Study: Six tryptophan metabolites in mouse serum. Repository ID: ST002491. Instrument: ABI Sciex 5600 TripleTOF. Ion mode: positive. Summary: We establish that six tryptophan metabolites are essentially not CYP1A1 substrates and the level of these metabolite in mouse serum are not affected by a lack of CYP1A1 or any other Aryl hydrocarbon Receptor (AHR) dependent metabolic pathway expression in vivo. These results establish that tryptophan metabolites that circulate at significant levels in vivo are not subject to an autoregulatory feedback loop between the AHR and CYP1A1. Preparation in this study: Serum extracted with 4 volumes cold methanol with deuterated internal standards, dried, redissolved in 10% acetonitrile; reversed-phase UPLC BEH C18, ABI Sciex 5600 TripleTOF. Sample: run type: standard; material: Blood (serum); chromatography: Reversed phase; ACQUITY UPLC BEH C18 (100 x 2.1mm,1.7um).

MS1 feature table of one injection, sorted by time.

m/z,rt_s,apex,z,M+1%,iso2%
702.5372,813,1.5e3,-,-,-
759.6400,813,1.5e3,-,-,-
404.2756,813,1.5e3,-,-,-
742.5344,813,1.5e3,-,-,-
430.8874,815,5.2e3,-,-,-
390.7728,815,3.7e3,2,73,-
791.0454,815,3.0e3,-,-,-
361.1664,815,2.4e3,-,-,-
801.0379,815,2.3e3,2,83,-
850.5753,815,2.0e3,-,-,-
799.5919,815,1.9e3,-,-,-
811.5386,815,1.7e3,-,-,-
441.2059,815,1.4e3,-,-,-
772.0707,815,1.3e3,-,-,-
745.5555,817,5.8e3,-,-,-
799.5351,817,4.3e3,2,68,-
837.6183,817,2.9e3,-,-,-
400.2698,817,2.2e3,-,-,-
793.0500,817,2.1e3,-,-,-
859.5958,817,2.0e3,-,-,-
406.2552,817,1.8e3,-,-,-
387.2721,817,1.8e3,-,-,-
363.1650,817,1.6e3,-,-,-
811.0252,817,1.5e3,-,-,-
806.0589,817,1.3e3,-,-,-
791.5583,820,4.6e3,-,-,-
793.5568,820,4.4e3,-,-,-
774.5850,820,4.1e3,-,-,-
756.1604,820,4.0e3,-,-,-
419.7488,820,3.6e3,2,67,-
798.5319,820,3.6e3,-,-,-
789.0400,820,2.5e3,2,121,-
403.7783,820,2.1e3,-,-,-
525.3715,820,1.9e3,1,30,-
821.6186,820,1.9e3,-,-,-
863.5086,820,1.6e3,1,81,-
782.5675,822,3.0e5,1,52,-
794.6021,822,5.3e3,-,-,-
758.6549,822,2.9e3,2,80,-
790.0362,822,2.3e3,-,-,-
779.5360,822,2.2e3,-,-,-
758.1876,822,2.2e3,-,-,-
813.0466,822,2.1e3,2,95,-
752.5533,822,2.1e3,-,-,-
848.5695,822,2.1e3,-,-,-
812.0370,822,2.0e3,-,-,-
823.5417,822,1.7e3,1,83,-
724.5314,822,1.3e3,-,-,-
746.5666,825,1.0e4,1,46,19
792.5639,825,8.8e3,-,-,-
522.3542,825,3.4e3,-,-,-
776.5669,825,2.7e3,-,-,-
391.7774,825,2.5e3,-,-,-
809.6512,825,2.4e3,-,-,-
860.4933,825,2.2e3,-,-,-
403.2744,825,1.9e3,-,-,-
803.5963,825,1.6e3,-,-,-
796.5303,825,1.4e3,-,-,-
418.7488,825,1.3e3,-,-,-
744.5522,827,1.3e4,-,-,-
780.0844,827,3.4e3,-,-,-
770.6029,827,3.2e3,-,-,-
777.5397,827,2.7e3,-,-,-
772.5434,827,2.1e3,-,-,-
766.5712,827,2.0e3,-,-,-
421.2522,827,1.9e3,-,-,-
804.5497,829,2.9e4,-,-,-
756.5517,829,1.4e4,1,57,-
790.5520,829,7.2e3,-,-,-
850.5874,829,3.3e3,-,-,-
757.1636,829,2.6e3,-,-,-
842.5202,829,2.1e3,-,-,-
815.5536,829,1.7e3,-,-,-
797.5873,829,1.6e3,-,-,-
505.3433,829,1.4e3,-,-,-
410.7610,832,3.9e3,-,-,-
774.5574,832,3.2e3,-,-,-
816.5694,832,2.2e3,-,-,-
876.5911,832,1.6e3,-,-,-
193.1568,832,1.6e3,-,-,-
608.3890,832,1.5e3,-,-,-
840.5796,832,1.5e3,-,-,-
524.3702,834,3.4e3,-,-,-
768.5519,834,2.0e3,-,-,-
771.5744,834,1.7e3,-,-,-
782.4968,834,1.6e3,-,-,-
811.5309,834,1.5e3,-,-,-
758.1602,836,4.3e3,-,-,-
812.5330,836,2.8e3,2,55,-
724.5239,836,2.1e3,-,-,-
736.5735,836,1.7e3,-,-,-
872.5424,836,1.5e3,-,-,-
794.0613,839,3.2e3,2,106,-
824.5957,839,2.1e3,-,-,-
757.1527,839,1.5e3,-,-,-
749.5293,841,4.0e3,-,-,-
884.4932,841,1.3e3,-,-,-
750.6005,841,1.2e3,-,-,-
805.5533,844,1.3e4,-,-,-
850.5488,844,1.9e3,-,-,-
